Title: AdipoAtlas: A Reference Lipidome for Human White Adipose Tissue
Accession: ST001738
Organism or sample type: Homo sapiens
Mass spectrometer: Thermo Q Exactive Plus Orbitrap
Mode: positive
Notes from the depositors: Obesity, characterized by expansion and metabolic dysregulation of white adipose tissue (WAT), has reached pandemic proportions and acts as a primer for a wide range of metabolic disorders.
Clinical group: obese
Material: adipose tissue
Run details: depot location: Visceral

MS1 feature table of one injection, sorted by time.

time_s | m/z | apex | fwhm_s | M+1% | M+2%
259 | 192.124 | 4.4e5 | 4 | - | -
260 | 176.093 | 2.3e5 | 4 | - | -
260 | 183.061 | 2.3e6 | 7 | - | -
260 | 214.084 | 4.3e5 | 7 | - | -
260 | 163.967 | 3.1e5 | 126 | - | -
261 | 365.243 | 7.5e5 | 6 | 24 | -
261 | 692.523 | 6.6e5 | 13 | 41 | -
261 | 689.455 | 6.3e5 | 36 | 75 | -
261 | 256.300 | 3.8e5 | 6 | 23 | -
261 | 198.996 | 3.0e5 | 17 | - | -
261 | 741.467 | 2.2e5 | 20 | - | -
261 | 302.196 | 7.5e5 | 21 | 18 | -
261 | 725.484 | 2.5e5 | 42 | - | -
262 | 214.095 | 3.0e5 | 17 | - | -
262 | 160.973 | 4.5e5 | 159 | - | -
263 | 310.155 | 1.1e6 | 5 | 18 | -
263 | 675.941 | 1.2e6 | 42 | 16 | -
263 | 411.233 | 9.8e5 | 11 | - | -
263 | 229.191 | 7.7e5 | 6 | 22 | -
263 | 471.266 | 6.2e5 | 11 | 17 | -
263 | 740.463 | 5.9e5 | 20 | - | -
263 | 774.388 | 4.6e5 | 10 | - | -
263 | 493.248 | 4.4e5 | 9 | - | -
263 | 690.458 | 2.2e5 | 22 | - | -
264 | 183.186 | 3.3e5 | 6 | - | -
264 | 634.764 | 2.1e5 | 9 | - | -
264 | 325.227 | 1.6e6 | 5 | 17 | -
265 | 296.139 | 1.0e6 | 5 | 17 | -
265 | 159.045 | 5.8e5 | 13 | - | -
265 | 422.262 | 4.6e5 | 22 | 30 | -
265 | 568.405 | 3.9e5 | 6 | 33 | -
266 | 217.170 | 9.3e5 | 5 | 16 | -
266 | 228.268 | 4.5e5 | 5 | - | -
267 | 202.994 | 2.5e6 | 21 | - | -
267 | 219.174 | 1.8e6 | 9 | 18 | -
267 | 412.746 | 4.0e5 | 13 | - | -
267 | 353.352 | 1.3e6 | 5 | 28 | -
268 | 218.009 | 5.1e5 | 87 | - | -
268 | 214.084 | 4.1e5 | 15 | - | -
268 | 205.048 | 2.6e5 | 75 | - | -
